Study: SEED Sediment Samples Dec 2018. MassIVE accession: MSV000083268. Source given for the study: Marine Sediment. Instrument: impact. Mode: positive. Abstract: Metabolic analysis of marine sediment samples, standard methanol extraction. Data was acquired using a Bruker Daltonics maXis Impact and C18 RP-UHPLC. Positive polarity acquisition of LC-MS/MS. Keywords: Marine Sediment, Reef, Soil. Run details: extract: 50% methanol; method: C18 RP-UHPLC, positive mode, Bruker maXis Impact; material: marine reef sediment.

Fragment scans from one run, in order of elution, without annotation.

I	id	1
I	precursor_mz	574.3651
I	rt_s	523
184.8880 <11>; 337.3108 <9>; 574.3653 <999>
//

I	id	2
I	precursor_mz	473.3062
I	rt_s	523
200.9506 <156>; 202.9554 <52>; 208.8941 <60>;
471.3513 <65>; 473.3053 <999>
//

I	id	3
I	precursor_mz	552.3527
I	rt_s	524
216.9216 <9>; 337.3093 <17>; 549.3657 <5>;
550.6301 <38>; 552.3515 <999>
//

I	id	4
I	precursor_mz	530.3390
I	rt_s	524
158.9629 <6>; 200.9509 <25>; 337.3065 <11>;
338.3146 <5>; 530.3386 <999>
//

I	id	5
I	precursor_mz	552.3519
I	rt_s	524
90.9757 <20>; 158.9586 <24>; 550.6207 <160>;
552.3513 <999>
//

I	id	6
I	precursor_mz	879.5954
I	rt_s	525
216.9200 <6>; 226.9496 <14>; 877.5583 <8>;
879.5959 <999>
//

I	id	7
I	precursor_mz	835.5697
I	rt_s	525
226.9493 <7>; 833.5555 <39>; 835.5697 <999>
//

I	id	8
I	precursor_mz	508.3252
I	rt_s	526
90.9790 <13>; 227.1998 <11>; 283.2637 <12>;
508.3244 <999>
//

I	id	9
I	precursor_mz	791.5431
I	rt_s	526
789.5276 <9>; 791.5430 <999>
//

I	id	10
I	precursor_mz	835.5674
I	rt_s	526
158.9615 <16>; 200.9490 <7>; 226.9493 <23>;
232.9060 <6>; 308.2717 <5>; 362.9219 <8>;
430.9090 <9>; 813.1695 <8>; 832.5241 <10>;
833.0247 <6>; 833.5566 <43>; 835.5688 <999>
//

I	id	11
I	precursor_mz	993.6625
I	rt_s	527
158.9642 <15>; 200.9496 <23>; 216.9210 <24>;
226.9488 <63>; 378.9165 <12>; 446.8974 <25>;
514.9065 <11>; 582.7822 <11>; 582.8658 <15>;
791.5396 <19>; 792.5437 <17>; 991.6136 <16>;
993.6627 <999>
//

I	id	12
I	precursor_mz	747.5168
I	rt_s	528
200.9496 <10>; 747.5166 <999>
//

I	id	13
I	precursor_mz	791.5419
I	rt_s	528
158.9627 <14>; 226.9470 <20>; 769.1403 <12>;
789.5268 <277>; 791.5424 <999>
//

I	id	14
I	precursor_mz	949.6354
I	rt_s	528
158.9630 <9>; 200.9499 <15>; 216.9159 <7>;
226.9500 <28>; 336.9233 <25>; 352.9092 <6>;
404.9126 <9>; 472.8921 <6>; 925.9020 <6>;
949.6359 <999>
//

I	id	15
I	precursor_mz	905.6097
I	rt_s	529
226.9495 <7>; 905.6096 <999>
//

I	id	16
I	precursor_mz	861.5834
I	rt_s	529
861.5831 <999>
//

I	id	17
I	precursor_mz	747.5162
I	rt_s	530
200.9495 <159>; 226.9495 <91>; 336.9249 <60>;
745.4976 <999>; 747.5171 <430>
//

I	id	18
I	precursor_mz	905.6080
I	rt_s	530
158.9613 <155>; 200.9496 <117>; 216.9136 <45>;
226.9504 <309>; 294.9319 <39>; 352.9019 <42>;
362.9228 <86>; 430.9075 <98>; 882.2029 <77>;
882.5492 <85>; 905.6096 <999>
//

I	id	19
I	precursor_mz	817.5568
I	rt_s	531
226.9485 <6>; 817.5572 <999>
//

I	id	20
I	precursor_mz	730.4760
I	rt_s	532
200.9486 <36>; 216.9227 <22>; 226.9479 <40>;
227.2010 <20>; 252.8712 <36>; 264.9267 <19>;
659.4572 <21>; 705.4312 <19>; 710.1025 <35>;
727.4667 <33>; 728.4416 <32>; 728.9417 <31>;
730.4800 <999>
//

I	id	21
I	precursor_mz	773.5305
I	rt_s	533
158.9622 <7>; 200.9510 <8>; 226.9500 <27>;
307.2595 <6>; 329.2399 <5>; 708.4586 <6>;
749.4572 <5>; 749.8033 <6>; 771.5120 <6>;
773.5305 <999>
//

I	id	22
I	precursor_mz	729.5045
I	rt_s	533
728.4867 <7>; 729.5037 <999>
//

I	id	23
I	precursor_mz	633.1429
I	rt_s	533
90.9739 <24>; 158.9625 <150>; 200.9483 <27>;
216.9172 <39>; 226.9485 <139>; 294.8610 <29>;
362.9160 <26>; 429.3246 <34>; 631.3936 <44>;
631.4669 <46>; 633.1435 <999>
//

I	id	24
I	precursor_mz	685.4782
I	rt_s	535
216.9198 <11>; 226.9457 <10>; 307.2568 <5>;
683.4158 <7>; 685.4775 <999>
//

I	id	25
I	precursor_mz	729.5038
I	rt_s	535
90.9752 <39>; 200.9501 <85>; 216.9172 <34>;
226.9486 <69>; 264.9267 <28>; 320.8565 <30>;
388.8409 <28>; 710.1052 <43>; 710.4363 <36>;
711.1005 <29>; 729.5030 <999>
//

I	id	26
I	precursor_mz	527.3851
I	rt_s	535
158.9672 <32>; 184.8865 <77>; 200.9484 <87>;
226.9470 <46>; 252.8705 <63>; 524.8558 <50>;
525.2840 <118>; 525.3517 <31>; 527.3851 <999>
//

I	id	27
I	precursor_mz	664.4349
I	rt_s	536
128.9511 <32>; 158.9604 <60>; 190.9201 <28>;
200.9503 <146>; 226.9475 <67>; 311.2913 <81>;
394.8814 <31>; 598.8889 <67>; 661.4065 <71>;
661.8951 <33>; 662.3798 <27>; 662.4226 <46>;
662.6486 <35>; 662.9156 <47>; 664.4341 <999>
//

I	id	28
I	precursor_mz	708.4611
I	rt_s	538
158.9606 <53>; 200.9473 <142>; 226.9469 <43>;
232.9094 <50>; 676.4269 <47>; 676.9254 <51>;
705.4079 <35>; 705.9440 <46>; 706.4322 <77>;
706.9371 <43>; 708.4556 <999>
//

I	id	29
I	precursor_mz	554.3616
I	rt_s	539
158.9613 <80>; 184.8838 <31>; 216.9173 <51>;
226.9471 <47>; 422.6631 <25>; 551.6251 <97>;
552.3470 <368>; 552.8467 <161>; 554.3618 <999>
//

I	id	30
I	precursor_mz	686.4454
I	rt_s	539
200.9490 <43>; 216.9191 <68>; 226.9458 <98>;
280.8934 <61>; 353.2784 <47>; 655.4092 <36>;
666.4167 <34>; 683.4433 <55>; 684.4094 <41>;
686.4485 <999>
//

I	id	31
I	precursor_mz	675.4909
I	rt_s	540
200.9494 <108>; 201.9511 <13>; 216.9183 <14>;
226.9463 <11>; 268.9320 <7>; 336.9223 <27>;
651.3961 <7>; 672.9225 <10>; 673.4910 <9>;
675.4918 <999>
//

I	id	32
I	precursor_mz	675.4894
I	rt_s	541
128.9512 <21>; 200.9483 <468>; 216.9189 <38>;
226.9469 <47>; 336.9191 <94>; 404.8994 <21>;
472.8885 <19>; 650.4143 <20>; 673.4331 <35>;
675.4908 <999>
//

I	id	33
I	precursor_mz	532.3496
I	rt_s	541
64.9742 <48>; 90.9741 <66>; 158.9614 <70>;
190.9241 <69>; 200.9474 <218>; 226.9475 <65>;
256.2617 <43>; 530.3347 <776>; 530.8372 <293>;
532.3488 <999>
//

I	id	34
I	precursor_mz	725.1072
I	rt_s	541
158.9578 <34>; 184.8859 <42>; 200.9529 <61>;
216.9205 <47>; 226.9478 <40>; 252.8711 <51>;
307.2567 <61>; 320.8581 <51>; 546.8510 <28>;
625.3533 <122>; 625.6910 <33>; 626.0237 <41>;
685.4250 <33>; 722.4487 <42>; 722.9481 <39>;
725.1080 <999>
//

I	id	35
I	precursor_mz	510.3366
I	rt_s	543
228.2284 <85>; 256.2584 <999>; 257.2617 <139>;
274.2681 <88>; 283.2585 <891>; 284.2602 <169>;
311.2895 <66>; 508.3226 <90>; 508.8235 <55>;
510.3360 <157>
//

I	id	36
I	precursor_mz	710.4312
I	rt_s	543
90.9750 <30>; 158.9589 <46>; 174.9480 <36>;
200.9458 <67>; 226.9467 <58>; 232.9062 <35>;
252.8710 <36>; 307.2565 <22>; 321.2351 <27>;
336.9281 <26>; 413.2693 <24>; 610.6841 <115>;
611.0137 <46>; 611.3445 <71>; 666.4025 <38>;
676.4225 <33>; 706.9320 <23>; 707.4406 <218>;
707.9417 <59>; 708.4580 <236>; 710.4349 <999>
//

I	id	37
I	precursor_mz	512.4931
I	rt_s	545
228.2268 <75>; 256.2594 <999>; 257.2600 <189>;
274.2712 <96>; 283.2580 <908>; 284.2607 <191>;
311.2900 <86>; 312.2869 <42>; 510.3354 <42>;
512.4934 <988>
//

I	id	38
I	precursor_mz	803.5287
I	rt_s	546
158.9599 <94>; 200.9479 <170>; 216.9159 <50>;
226.9469 <157>; 301.1337 <106>; 336.9195 <53>;
404.9012 <53>; 413.2591 <999>; 414.2615 <197>;
415.2599 <58>; 774.5067 <60>; 777.8170 <44>;
803.5292 <42>
//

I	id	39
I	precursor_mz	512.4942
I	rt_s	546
228.2270 <99>; 256.2586 <999>; 257.2601 <189>;
274.2690 <102>; 283.2569 <715>; 284.2597 <238>;
285.2596 <41>; 311.2907 <88>; 512.4925 <658>
//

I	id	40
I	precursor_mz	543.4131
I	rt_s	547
158.9606 <7>; 184.8856 <14>; 200.9472 <102>;
216.9191 <9>; 226.8694 <12>; 252.8760 <13>;
256.2591 <11>; 311.2877 <13>; 362.8398 <10>;
540.5180 <11>; 543.4116 <999>
//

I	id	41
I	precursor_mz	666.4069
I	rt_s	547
128.9540 <49>; 158.9616 <70>; 192.9155 <54>;
200.9487 <513>; 226.9461 <169>; 283.2664 <52>;
311.2856 <111>; 326.8934 <73>; 336.9164 <63>;
346.7795 <110>; 409.2779 <48>; 497.3318 <64>;
631.3921 <45>; 641.3959 <47>; 663.4250 <352>;
663.9261 <123>; 664.3582 <61>; 664.4305 <679>;
666.4038 <999>
//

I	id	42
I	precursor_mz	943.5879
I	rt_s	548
90.9751 <16>; 133.0824 <21>; 158.9595 <44>;
200.9459 <38>; 216.9196 <24>; 226.9471 <78>;
307.2540 <20>; 336.9164 <19>; 378.9091 <13>;
396.8754 <12>; 404.9088 <17>; 472.8896 <20>;
794.4619 <38>; 794.9672 <20>; 795.4489 <19>;
877.5509 <23>; 878.0408 <29>; 878.5561 <42>;
939.5522 <11>; 941.5693 <13>; 943.5876 <999>
//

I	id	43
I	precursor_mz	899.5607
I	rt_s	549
90.9732 <10>; 158.9588 <29>; 200.9459 <30>;
216.9212 <14>; 226.9463 <99>; 307.2588 <17>;
352.9053 <28>; 362.9224 <17>; 420.8968 <10>;
488.8784 <17>; 556.8641 <22>; 559.5088 <15>;
750.4391 <84>; 750.9427 <30>; 751.4494 <22>;
833.5297 <19>; 834.0215 <25>; 862.5432 <12>;
863.0314 <14>; 896.0611 <10>; 899.5602 <999>
//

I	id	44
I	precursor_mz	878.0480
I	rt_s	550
90.9757 <14>; 158.9603 <46>; 174.9447 <11>;
200.9484 <38>; 216.9194 <29>; 226.9454 <59>;
308.2566 <15>; 336.9198 <29>; 410.8497 <11>;
436.8687 <13>; 472.8949 <16>; 540.8799 <17>;
728.4314 <92>; 728.9290 <71>; 729.4214 <19>;
811.5172 <19>; 812.0098 <14>; 840.5240 <15>;
841.0316 <22>; 875.5319 <13>; 876.5364 <15>;
878.0517 <999>
//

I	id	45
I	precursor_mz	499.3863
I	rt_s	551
90.9744 <160>; 158.9599 <219>; 182.8876 <21>;
184.8822 <59>; 226.8727 <16>; 226.9445 <107>;
252.8699 <25>; 497.2116 <18>; 499.3852 <999>
//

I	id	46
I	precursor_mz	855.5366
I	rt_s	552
158.9578 <57>; 200.9466 <64>; 226.9474 <85>;
227.1958 <25>; 242.9318 <33>; 310.9216 <94>;
336.9232 <32>; 378.9056 <141>; 388.8430 <23>;
446.8903 <61>; 514.8714 <35>; 582.8687 <23>;
706.4093 <84>; 706.9124 <81>; 707.4159 <23>;
708.4174 <32>; 790.0031 <31>; 818.5189 <66>;
819.0183 <47>; 819.5168 <31>; 852.5413 <28>;
855.5336 <999>
//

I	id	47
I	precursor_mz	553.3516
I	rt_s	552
158.9614 <71>; 200.9453 <38>; 216.9181 <54>;
226.9439 <63>; 242.8431 <36>; 550.6164 <255>;
551.6212 <148>; 553.3509 <999>
//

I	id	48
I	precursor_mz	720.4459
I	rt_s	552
158.9633 <10>; 174.9475 <38>; 200.9492 <27>;
216.9205 <13>; 226.9470 <32>; 227.1947 <40>;
242.9350 <16>; 252.8714 <12>; 310.8230 <12>;
310.9175 <27>; 320.8548 <23>; 378.8130 <9>;
378.9073 <32>; 718.7630 <185>; 720.4468 <999>
//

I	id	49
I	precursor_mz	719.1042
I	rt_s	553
158.9625 <130>; 174.9491 <134>; 200.9484 <89>;
216.9156 <69>; 226.9439 <141>; 227.1955 <210>;
242.9302 <54>; 252.8678 <61>; 310.9165 <67>;
320.8537 <110>; 378.9027 <125>; 683.4105 <65>;
686.9487 <62>; 715.4736 <62>; 716.4945 <68>;
719.0977 <999>
//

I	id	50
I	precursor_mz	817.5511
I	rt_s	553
158.9601 <11>; 216.9185 <8>; 226.9447 <14>;
789.4973 <10>; 817.5468 <999>
//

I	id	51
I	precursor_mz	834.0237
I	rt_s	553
90.9749 <82>; 158.9585 <123>; 200.9486 <192>;
226.9461 <841>; 227.9519 <68>; 232.9070 <61>;
362.9176 <137>; 378.9050 <59>; 430.9019 <161>;
446.9060 <59>; 684.3964 <120>; 684.9056 <73>;
748.1193 <59>; 763.1263 <69>; 763.4722 <75>;
767.9796 <59>; 768.4855 <65>; 796.5017 <143>;
797.0060 <167>; 797.5115 <143>; 832.5094 <114>;
834.0244 <999>
//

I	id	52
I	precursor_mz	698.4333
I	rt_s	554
90.9759 <8>; 158.9603 <28>; 200.9473 <19>;
218.9150 <8>; 226.8703 <8>; 226.9443 <80>;
227.1903 <17>; 294.8565 <12>; 362.8414 <9>;
664.9286 <6>; 675.0807 <10>; 698.4326 <999>
//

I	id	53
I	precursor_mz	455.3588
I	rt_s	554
184.8829 <122>; 455.3593 <999>
//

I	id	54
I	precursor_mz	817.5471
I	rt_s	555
158.9631 <35>; 200.9487 <91>; 216.9185 <138>;
226.9476 <207>; 410.8597 <40>; 488.8771 <30>;
514.8838 <30>; 546.8344 <29>; 752.4764 <33>;
814.5461 <27>; 815.5415 <35>; 817.5478 <999>
//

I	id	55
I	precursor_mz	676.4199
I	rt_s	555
64.9763 <5>; 90.9764 <6>; 158.9589 <5>;
174.9513 <5>; 200.9465 <82>; 226.9431 <8>;
227.1962 <28>; 228.1964 <6>; 336.9156 <31>;
404.9037 <11>; 642.9274 <8>; 656.0638 <5>;
656.7332 <7>; 674.7383 <93>; 676.4201 <999>
//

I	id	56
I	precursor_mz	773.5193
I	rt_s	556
158.9591 <14>; 200.9455 <18>; 226.9456 <42>;
336.9146 <6>; 362.8405 <5>; 362.9146 <11>;
430.9008 <5>; 742.4644 <8>; 742.9663 <8>;
773.5198 <999>
//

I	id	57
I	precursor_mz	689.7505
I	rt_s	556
90.9747 <64>; 158.9584 <128>; 200.9447 <107>;
216.9167 <391>; 218.9216 <56>; 226.9442 <734>;
307.2508 <78>; 352.8255 <56>; 352.8908 <90>;
354.8790 <78>; 645.3833 <66>; 645.7212 <57>;
654.4070 <999>; 654.9066 <966>; 655.4087 <249>;
655.9124 <103>; 664.7302 <54>; 686.4362 <206>;
686.9379 <298>; 687.4446 <167>; 689.7472 <802>
//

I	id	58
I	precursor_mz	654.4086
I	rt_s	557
158.9600 <7>; 184.8835 <7>; 200.9462 <6>;
227.1946 <29>; 228.1999 <6>; 654.4089 <999>
//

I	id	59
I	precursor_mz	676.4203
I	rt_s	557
64.9757 <23>; 90.9740 <21>; 158.9611 <57>;
200.9476 <432>; 201.9528 <18>; 216.9166 <34>;
226.9465 <79>; 268.9324 <22>; 336.9182 <133>;
639.8851 <20>; 656.0718 <28>; 656.4041 <41>;
673.4197 <21>; 674.7424 <166>; 676.4188 <999>
//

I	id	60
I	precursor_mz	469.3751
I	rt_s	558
64.9740 <26>; 184.8808 <39>; 200.9460 <139>;
467.3261 <28>; 469.3753 <999>
//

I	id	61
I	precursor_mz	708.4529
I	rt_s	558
90.9737 <94>; 199.1641 <167>; 200.9471 <296>;
216.9202 <60>; 226.9454 <175>; 227.1963 <126>;
232.9038 <83>; 310.9107 <48>; 336.9176 <50>;
368.8745 <65>; 660.0665 <59>; 676.4167 <196>;
676.9206 <128>; 689.4198 <133>; 689.7574 <215>;
690.0851 <136>; 690.4185 <48>; 704.7545 <146>;
705.0973 <127>; 705.4310 <105>; 706.4358 <76>;
708.4522 <999>
//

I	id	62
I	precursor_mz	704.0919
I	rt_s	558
90.9729 <64>; 158.9590 <294>; 199.1632 <92>;
200.9463 <258>; 216.9207 <42>; 226.9456 <999>;
227.1942 <57>; 294.8580 <91>; 294.9335 <88>;
300.8880 <42>; 336.9142 <49>; 362.9203 <54>;
430.8313 <45>; 632.3915 <48>; 632.8885 <69>;
633.4050 <40>; 701.4561 <91>; 701.9449 <58>;
702.4485 <58>; 704.0894 <336>
//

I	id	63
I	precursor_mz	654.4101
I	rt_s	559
158.9603 <13>; 184.8835 <6>; 200.9489 <18>;
216.9180 <19>; 226.9487 <9>; 227.1943 <33>;
228.1993 <9>; 320.8556 <7>; 631.0580 <7>;
652.4168 <8>; 654.4106 <999>
//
